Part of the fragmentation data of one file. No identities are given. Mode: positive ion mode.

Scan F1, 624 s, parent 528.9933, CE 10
Product m/z	rel. int.
275.9897	412
276.9930	21
379.0338	15
447.9958	17
448.4975	13
487.9753	57
488.4765	58
488.9752	58
489.4757	18
489.9739	16
528.9934	1000

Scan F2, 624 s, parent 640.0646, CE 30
Product m/z	rel. int.
152.0684	31
232.0254	31
269.9725	101
275.9894	31
287.9832	1000
288.9865	41
305.9938	376

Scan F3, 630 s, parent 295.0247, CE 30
Product m/z	rel. int.
158.9874	36
178.2270	44
195.0089	70
198.0085	41
209.0287	36
215.0677	1000
223.0033	65
253.0379	34

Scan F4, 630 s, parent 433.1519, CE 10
Product m/z	rel. int.
178.2251	9
179.0705	13
197.0810	198
239.0917	46
240.0948	64
257.1186	27
337.0925	27
373.0808	6
373.1129	17
433.1504	1000

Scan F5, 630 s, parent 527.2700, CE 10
Product m/z	rel. int.
118.0813	30
267.1322	592
283.1270	1000
329.3929	30
391.0204	32

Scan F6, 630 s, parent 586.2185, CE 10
Product m/z	rel. int.
51.0446	27
75.0290	29
111.0843	44
142.8979	29
166.1071	43
204.2013	52
250.9501	51
269.0054	36
326.1116	233
351.1075	51
369.0954	44
411.0607	54
464.1481	45
586.2189	1000

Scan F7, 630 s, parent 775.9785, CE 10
Product m/z	rel. int.
151.0589	15
152.0668	66
232.0240	9
249.0507	24
275.9882	97
522.9746	37
526.9824	10
527.9509	17
528.9918	30
544.9593	8
603.4846	20
616.0634	14
643.4610	8
650.9769	9
652.4832	18
660.4695	13
696.0213	49
775.9775	1000

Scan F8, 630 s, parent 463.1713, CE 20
Product m/z	rel. int.
182.0966	1000
287.1390	58

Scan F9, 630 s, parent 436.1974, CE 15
Product m/z	rel. int.
65.9395	7
79.0195	13
98.9424	7
102.1231	7
140.0969	7
165.1484	8
188.9371	14
208.9793	14
260.0926	16
260.1283	27
268.1336	13
326.3126	13
329.0490	12
334.8562	13
373.8433	12
436.1974	1000

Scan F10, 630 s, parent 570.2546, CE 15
Product m/z	rel. int.
267.1321	135
326.1118	1000
361.0472	31

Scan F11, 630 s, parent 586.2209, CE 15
Product m/z	rel. int.
58.8884	22
105.0334	26
177.0547	27
193.1397	20
283.1273	99
298.0865	51
326.1116	363
342.0753	33
351.1076	68
396.1609	23
408.4280	21
448.4776	22
464.1481	33
464.6508	30
498.2388	57
542.2277	110
555.4139	21
586.2194	1000

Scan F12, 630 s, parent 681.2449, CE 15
Product m/z	rel. int.
209.1293	102
330.1493	121
384.1925	132
560.2247	1000

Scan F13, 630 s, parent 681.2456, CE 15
Product m/z	rel. int.
137.0327	53
207.1051	54
209.1292	169
221.2296	51
237.8604	48
254.1965	60
274.6989	50
294.7403	52
294.8405	59
329.0179	50
330.1489	105
384.1934	151
447.3939	52
488.2009	49
505.1172	61
505.1849	180
560.2249	1000
615.2767	59

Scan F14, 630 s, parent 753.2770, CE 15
Product m/z	rel. int.
377.1420	226
399.1238	1000
415.0885	32

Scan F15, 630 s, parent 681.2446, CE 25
Product m/z	rel. int.
148.1124	129
165.1394	47
178.2259	41
192.1025	49
209.1288	100
231.1199	35
321.0742	42
323.0540	37
327.0288	38
352.1031	115
384.1924	1000
401.4802	38
434.7594	36
482.8239	39
505.1846	110
539.4945	38
560.2247	481
585.0150	35

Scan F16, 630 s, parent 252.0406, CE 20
Product m/z	rel. int.
135.9567	57
163.9883	212
168.9958	60
179.9829	48
181.9988	308
185.0491	118
200.9192	40
203.0591	65
205.9991	91
208.0144	639
211.0283	144
228.9129	155
228.9240	62
229.0179	41
229.0387	588
247.0495	123
250.0252	87
252.0408	1000

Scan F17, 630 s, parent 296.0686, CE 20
Product m/z	rel. int.
62.9806	21
105.0335	56
128.0537	22
156.0770	36
181.9987	29
208.0142	168
232.9279	30
244.8859	25
252.0406	247
255.0536	45
268.0117	58
272.8666	24
272.8826	48
273.0266	95
273.0648	59
278.0067	49
291.0375	34
296.0670	1000

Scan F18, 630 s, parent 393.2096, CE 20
Product m/z	rel. int.
178.2262	28
199.0208	17
202.2337	13
217.0472	116
234.1332	17
289.0480	17
310.9895	19
313.0840	12
323.8301	17
329.0006	160
347.0113	81
393.2098	1000

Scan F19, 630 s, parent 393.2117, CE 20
Product m/z	rel. int.
71.0561	20
91.8898	16
199.0217	30
217.0473	89
217.1341	28
218.0412	22
218.0820	19
238.0664	14
287.8433	17
393.2106	1000

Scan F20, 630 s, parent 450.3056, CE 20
Product m/z	rel. int.
80.8871	17
151.0394	16
173.1284	25
234.2174	16
235.1700	23
237.7691	17
273.0760	22
274.0788	38
312.9319	18
349.8662	15
402.6608	19
408.9514	40
426.9608	87
450.3061	1000

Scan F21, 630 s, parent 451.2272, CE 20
Product m/z	rel. int.
275.0902	106
275.1397	34
391.1947	1000

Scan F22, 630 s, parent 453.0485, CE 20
Product m/z	rel. int.
67.9773	61
114.0659	60
239.1488	59
259.0980	91
260.1030	114
277.0688	561
277.1059	210
295.0264	491
327.0176	60
337.0371	1000
349.0366	259
351.0167	116
365.0310	260
377.0323	123
379.0479	95
393.0276	77
407.0432	65
453.0461	93

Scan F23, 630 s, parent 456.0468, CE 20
Product m/z	rel. int.
236.0239	61
251.9680	56
252.0177	56
280.0139	87
280.1176	62
298.0244	297
316.0355	58
326.0219	51
336.0418	58
340.0353	1000
352.0358	238
354.0153	76
368.0302	343
380.0305	127
394.0461	76
396.0244	50
398.0428	58
456.0456	114

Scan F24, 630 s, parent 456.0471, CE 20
Product m/z	rel. int.
109.9752	49
120.0887	47
177.9674	233
236.0247	84
269.8140	49
280.0146	106
298.0253	313
317.9285	100
336.0386	50
340.0359	1000
352.0370	189
354.0145	58
368.0313	324
380.0313	118
394.0474	86
410.0422	60
446.0508	52
456.0475	160

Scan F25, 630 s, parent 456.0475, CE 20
Product m/z	rel. int.
165.9436	44
177.9672	100
193.8261	45
236.0252	94
251.9675	53
280.0147	64
298.0250	241
316.0364	100
317.9295	46
336.0413	55
340.0359	1000
352.0363	181
354.0149	105
368.0310	329
380.0307	177
394.0472	62
396.0264	58
456.0487	130

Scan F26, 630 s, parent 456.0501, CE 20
Product m/z	rel. int.
177.9668	101
236.0240	57
251.9678	53
280.0140	123
298.0246	302
316.0356	78
336.0410	73
339.0381	46
340.0354	1000
352.0359	272
354.0146	88
368.0305	368
380.0307	165
394.0465	82
396.0250	72
398.0397	69
410.0412	48
456.0471	141

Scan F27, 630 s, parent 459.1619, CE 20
Product m/z	rel. int.
61.0399	99
223.0970	1000

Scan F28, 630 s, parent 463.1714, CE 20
Product m/z	rel. int.
178.2255	35
182.0966	1000
287.0898	40
287.1394	59
463.1733	40

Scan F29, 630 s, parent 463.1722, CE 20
Product m/z	rel. int.
182.0969	1000
287.1404	64
463.1720	34

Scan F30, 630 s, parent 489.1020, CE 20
Product m/z	rel. int.
199.0215	46
313.0688	1000
489.1021	200

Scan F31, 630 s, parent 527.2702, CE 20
Product m/z	rel. int.
178.2257	31
267.1320	512
274.0724	49
283.1270	1000
324.1610	35
351.0163	39
439.2590	57
483.2523	31

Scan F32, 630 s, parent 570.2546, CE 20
Product m/z	rel. int.
57.0605	38
267.1323	232
273.8818	41
317.0577	42
326.1118	1000
331.0130	39
342.0793	37
346.8904	36
372.8692	41
416.1494	38
417.7436	38
460.1034	38
496.7115	36
516.3340	40
528.4260	36
542.2239	36
556.7306	40
565.9606	35

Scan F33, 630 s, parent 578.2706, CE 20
Product m/z	rel. int.
52.0773	28
67.9181	17
82.1163	29
87.9182	24
108.8820	32
114.0660	44
146.9373	31
170.0926	49
258.1992	30
306.7108	29
325.6530	28
329.1535	20
355.0698	36
356.0705	33
400.8402	31
409.0118	30
498.0283	31
578.2709	1000

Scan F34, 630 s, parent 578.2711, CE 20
Product m/z	rel. int.
57.0800	19
88.0024	34
93.9148	20
102.0698	19
103.9695	35
131.1188	19
275.8422	34
320.0745	34
378.1751	35
393.0956	35
408.2745	33
436.9690	29
491.9349	22
497.6812	36
508.8349	32
578.2710	1000

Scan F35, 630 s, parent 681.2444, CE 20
Product m/z	rel. int.
148.1122	59
209.1287	188
330.1490	48
352.1030	67
384.1921	372
560.2245	1000

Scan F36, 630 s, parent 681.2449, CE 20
Product m/z	rel. int.
148.1124	47
197.7758	52
209.1286	187
286.8052	45
286.9104	45
327.6905	49
330.1483	58
352.1036	86
384.1922	445
398.9395	46
403.1040	52
407.7068	51
495.9968	53
496.9016	49
505.1833	104
560.2252	1000
619.5297	48
634.4367	45

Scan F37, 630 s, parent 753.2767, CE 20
Product m/z	rel. int.
139.1700	45
140.9756	39
178.2260	65
195.7784	36
231.0073	43
354.7049	40
377.1416	221
399.1240	1000
415.0893	89
435.5114	45
510.2896	45
533.0751	43
590.7521	40

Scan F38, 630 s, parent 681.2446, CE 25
Product m/z	rel. int.
148.1124	94
165.1387	39
176.0708	59
192.1021	40
209.1287	137
352.1031	99
384.1922	1000
560.2245	525

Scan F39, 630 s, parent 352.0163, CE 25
Product m/z	rel. int.
141.0908	54
176.0688	119
178.2141	43
218.0923	119
231.0332	156
249.0435	902
250.0385	61
266.0341	45
267.0541	513
268.0496	40
271.0606	60
291.1334	48
310.9894	154
311.0919	78
329.0003	1000
335.1238	123
346.9891	44
347.0110	379

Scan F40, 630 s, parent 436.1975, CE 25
Product m/z	rel. int.
52.9094	17
54.0511	8
60.9431	17
122.0268	9
177.9112	14
201.1277	33
209.0460	16
215.0002	16
253.0376	20
260.0917	69
260.1288	42
260.1649	211
261.0739	17
271.0487	25
279.9890	15
321.2514	17
436.1974	1000

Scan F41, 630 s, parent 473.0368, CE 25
Product m/z	rel. int.
216.8935	65
230.2024	60
244.9797	338
262.9905	684
281.0012	214
283.1964	56
284.9906	89
285.9323	95
295.0248	222
296.0228	1000
297.0222	70
335.0267	746
337.3477	70
339.9131	57
353.0375	719
371.0487	204
375.9807	105
428.9664	67

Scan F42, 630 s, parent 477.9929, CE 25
Product m/z	rel. int.
178.2262	153
221.0429	43
248.9519	221
266.9619	678
284.9723	139
301.1533	67
302.1027	45
302.1373	42
353.1689	46
357.0092	406
366.3451	45
373.0043	107
375.0196	1000
393.0310	270
394.4068	47
436.9658	328
454.9770	478
472.9860	172

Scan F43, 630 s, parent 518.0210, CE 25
Product m/z	rel. int.
186.0740	31
204.0846	38
232.0254	37
287.9833	223
303.9558	112
305.9939	131
357.0518	43
374.0548	100
375.0620	34
421.0367	1000
422.0399	104
436.0014	149

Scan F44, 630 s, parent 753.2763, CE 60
Product m/z	rel. int.
209.0760	31
239.0866	46
273.1302	32
301.1258	70
341.1183	1000
399.1231	109

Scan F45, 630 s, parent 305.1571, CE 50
Product m/z	rel. int.
56.9635	133
85.0272	173
97.9902	85
108.0433	91
116.0008	129
131.9733	108
134.0115	104
134.0591	126
179.0021	574
180.9813	897
181.9900	83
198.9921	256
208.0276	976
223.9998	105
225.0030	153
226.0382	1000
287.9849	103
305.1571	373

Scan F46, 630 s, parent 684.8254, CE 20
Product m/z	rel. int.
70.0653	356
114.0664	43
203.1026	103
268.1296	92
282.1465	44
300.1555	1000
301.1583	88
354.2693	52
365.1828	53
401.6898	44
402.1912	48
450.2153	71
470.2246	150
478.2269	46
535.2508	198
535.7518	54
567.2787	89
568.2819	48

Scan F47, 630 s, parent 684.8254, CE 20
Product m/z	rel. int.
70.0652	319
178.2278	163
203.1025	63
241.9171	45
268.1284	65
284.7677	45
300.1551	1000
301.1591	84
304.7648	48
353.8552	45
470.2242	123
471.2256	52
494.0782	52
506.7433	83
535.2513	117
567.2768	103
583.7759	50
641.2122	42

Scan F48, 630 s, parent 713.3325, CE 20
Product m/z	rel. int.
65.0250	56
70.0653	409
111.9695	44
163.1224	48
203.1030	85
278.8719	55
300.1555	1000
301.1592	98
325.1501	139
422.2033	137
446.9976	63
470.2253	219
512.2482	55
530.3983	55
535.2484	59
592.2735	59
638.3538	59
684.1697	50

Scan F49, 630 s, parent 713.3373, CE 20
Product m/z	rel. int.
70.0653	371
142.0643	49
151.9468	58
178.2249	56
203.1028	123
242.0844	52
254.9080	48
281.7994	57
300.1555	1000
325.1503	154
419.7119	53
422.2040	142
470.2254	136
485.4873	56
486.5459	57
535.2521	81
610.5273	53
703.6941	61

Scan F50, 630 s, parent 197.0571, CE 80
Product m/z	rel. int.
56.9649	1000
70.0653	32
70.9806	35
74.9756	40
78.0152	40
88.9912	39
119.0017	69
137.0123	50

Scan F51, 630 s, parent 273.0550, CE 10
Product m/z	rel. int.
175.0753	61
178.2270	62
213.0215	80
232.0057	47
232.0274	134
237.0213	56
249.8810	58
250.0168	109
250.0386	1000
268.0491	705
273.0569	41

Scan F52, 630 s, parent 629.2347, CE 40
Product m/z	rel. int.
123.0530	120
130.0652	93
135.0443	38
151.0478	89
152.0318	115
153.9591	33
169.0586	80
198.0525	80
211.0935	34
257.1168	36
281.0902	129
282.1092	41
300.1191	105
309.0851	255
326.1117	1000
350.1321	31
368.1458	61
516.5588	31

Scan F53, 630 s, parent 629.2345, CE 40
Product m/z	rel. int.
93.9801	43
123.0530	90
130.0651	86
151.0481	89
152.0322	116
169.0583	73
198.0527	110
211.0930	88
258.0053	39
281.0900	128
282.1098	55
300.1194	136
309.0850	329
326.1116	1000
368.1466	64
485.7679	38
519.2213	38
523.9871	46

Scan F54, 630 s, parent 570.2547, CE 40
Product m/z	rel. int.
123.0531	119
130.0658	106
151.0481	90
152.0320	114
156.9907	63
169.0588	154
178.2281	79
198.0526	72
250.0150	147
267.1321	204
274.0518	133
281.0897	113
300.1199	84
309.0852	316
309.1672	57
315.0421	125
317.0573	133
326.1117	1000

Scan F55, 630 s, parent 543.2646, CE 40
Product m/z	rel. int.
116.0022	51
123.0529	99
155.0681	70
157.0287	85
177.0548	65
181.0285	102
199.0396	53
227.0706	47
238.1060	78
239.1070	155
255.1021	679
256.0853	78
257.1180	373
257.1340	62
266.1003	160
273.1131	281
283.1270	1000
323.3547	47

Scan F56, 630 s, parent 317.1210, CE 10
Product m/z	rel. int.
141.0905	17
317.1210	1000

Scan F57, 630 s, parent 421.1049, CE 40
Product m/z	rel. int.
142.9692	18
186.9953	19
231.0220	36
235.0546	15
245.0442	13
245.0909	32
248.0225	17
249.0318	49
275.0478	250
279.0815	21
293.0580	13
295.0769	12
297.0923	72
319.0742	93
323.1078	95
353.1178	41
363.1000	31
421.1057	1000

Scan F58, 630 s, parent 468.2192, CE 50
Product m/z	rel. int.
114.0664	1000
177.0545	38
292.1731	79

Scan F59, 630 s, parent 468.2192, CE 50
Product m/z	rel. int.
114.0664	1000
292.1729	80

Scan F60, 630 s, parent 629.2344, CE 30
Product m/z	rel. int.
300.1205	39
309.0849	99
326.1115	1000
368.1456	46

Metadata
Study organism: Homo sapiens
Dataset: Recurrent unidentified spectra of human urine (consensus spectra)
